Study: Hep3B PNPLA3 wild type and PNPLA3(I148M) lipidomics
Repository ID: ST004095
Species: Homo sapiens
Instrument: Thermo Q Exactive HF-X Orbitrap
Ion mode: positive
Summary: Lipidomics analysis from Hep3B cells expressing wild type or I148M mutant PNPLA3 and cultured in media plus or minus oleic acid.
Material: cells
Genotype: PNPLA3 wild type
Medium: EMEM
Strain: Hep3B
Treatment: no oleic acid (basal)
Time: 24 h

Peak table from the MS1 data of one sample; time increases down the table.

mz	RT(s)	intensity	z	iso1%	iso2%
937.8629	1301	5.8e6	1	34	-
888.5190	1301	3.7e6	-	-	-
220.2040	1301	1.5e6	-	-	-
220.2103	1301	1.3e6	-	-	-
701.5828	1301	1.0e6	-	-	-
512.3005	1301	9.3e5	-	-	-
220.4608	1301	9.1e5	-	-	-
220.4549	1301	7.8e5	-	-	-
901.7623	1302	6.4e6	1	77	-
551.5031	1302	6.2e6	1	38	-
1010.9115	1302	4.1e6	1	85	28
922.8725	1302	3.4e6	-	-	-
537.5352	1302	1.0e6	-	-	-
282.2788	1302	7.8e5	-	-	-
1338.2726	1303	3.5e6	-	-	-
383.3669	1303	2.1e6	-	-	-
663.6082	1303	1.8e6	-	-	-
759.6728	1303	1.8e6	-	-	-
1316.2962	1304	4.5e6	1	103	50
1300.2624	1304	3.5e6	1	81	42
758.6809	1304	3.0e6	-	-	-
680.6337	1304	2.2e6	-	-	-
1531.4323	1304	1.9e6	1	110	-
1352.2952	1304	1.8e6	1	100	46
540.4473	1304	1.4e6	-	-	-
220.5432	1305	1.4e6	-	-	-
369.4118	1305	1.3e6	-	-	-
584.4733	1305	9.5e5	-	-	-
302.7923	1305	9.1e5	-	-	-
1309.2517	1306	5.5e6	1	115	58
273.2575	1306	5.4e6	1	30	-
233.2263	1306	4.7e6	-	-	-
674.6713	1306	4.6e6	-	-	-
201.1638	1306	4.5e6	-	-	-
285.2574	1306	1.9e6	-	-	-
219.7604	1306	1.7e6	-	-	-
235.2419	1306	1.7e6	-	-	-
271.2416	1306	1.3e6	-	-	-
658.6507	1306	1.2e6	-	-	-
219.8721	1306	1.2e6	-	-	-
231.2105	1306	8.9e5	-	-	-
249.2574	1306	8.9e5	-	-	-
1025.9891	1306	8.4e5	-	-	-
615.4865	1306	8.3e5	-	-	-
215.1794	1307	6.6e6	1	23	-
229.1950	1307	5.7e6	1	19	-
371.4334	1307	5.0e6	-	-	-
367.2869	1307	4.9e6	-	-	-
247.2419	1307	4.7e6	1	29	-
203.1794	1307	4.6e6	-	-	-
219.2106	1307	4.0e6	1	20	-
261.2574	1307	3.5e6	1	17	-
217.1950	1307	3.4e6	-	-	-
313.2887	1307	3.1e6	-	-	-
673.5880	1307	2.8e6	1	51	-
725.6878	1307	2.4e6	-	-	-
651.6068	1307	2.4e6	1	49	-
1331.2283	1307	2.4e6	1	79	-
214.3426	1307	2.3e6	-	-	-
245.2261	1307	2.2e6	-	-	-
205.1950	1307	2.1e6	-	-	-
1975.8833	1307	2.1e6	-	-	-
221.2261	1307	1.9e6	-	-	-
255.2105	1307	1.9e6	-	-	-
299.2732	1307	1.9e6	-	-	-
327.3043	1307	1.7e6	-	-	-
372.4462	1307	1.4e6	-	-	-
368.2807	1307	1.3e6	-	-	-
207.2106	1307	1.3e6	-	-	-
219.6492	1307	1.1e6	-	-	-
739.7036	1307	1.0e6	-	-	-
509.4750	1307	8.1e5	-	-	-
241.1948	1307	7.7e5	-	-	-
743.6398	1307	7.7e5	-	-	-
1305.3461	1307	7.0e5	-	-	-
1303.2093	1307	5.9e6	1	48	28
663.4532	1307	4.6e6	1	47	20
1302.2058	1307	4.5e6	-	-	-
746.6572	1307	4.1e6	1	37	-
218.8665	1307	1.1e6	-	-	-
951.8348	1307	1.0e6	-	-	-
218.9839	1307	9.1e5	-	-	-
218.9779	1308	1.5e6	-	-	-
1345.2506	1309	6.3e6	1	114	71
1324.1817	1309	3.0e6	1	99	-
723.5110	1309	1.7e6	-	-	-
391.2838	1309	1.5e6	-	-	-
688.5202	1309	9.2e5	-	-	-
1028.9163	1309	8.7e5	-	-	-
724.6603	1309	5.6e5	-	-	-
1950.8702	1310	2.1e6	1	135	101
998.9094	1310	1.6e6	1	90	-
925.8186	1310	1.4e6	1	74	-
1334.2515	1310	1.1e6	-	-	-
403.2326	1310	7.4e5	-	-	-
1300.2615	1311	7.3e6	1	85	45
1925.8588	1311	3.0e6	1	72	-
1036.9257	1311	2.2e6	1	87	-
1276.1907	1311	1.8e6	-	-	-
1062.9411	1311	1.6e6	1	67	-
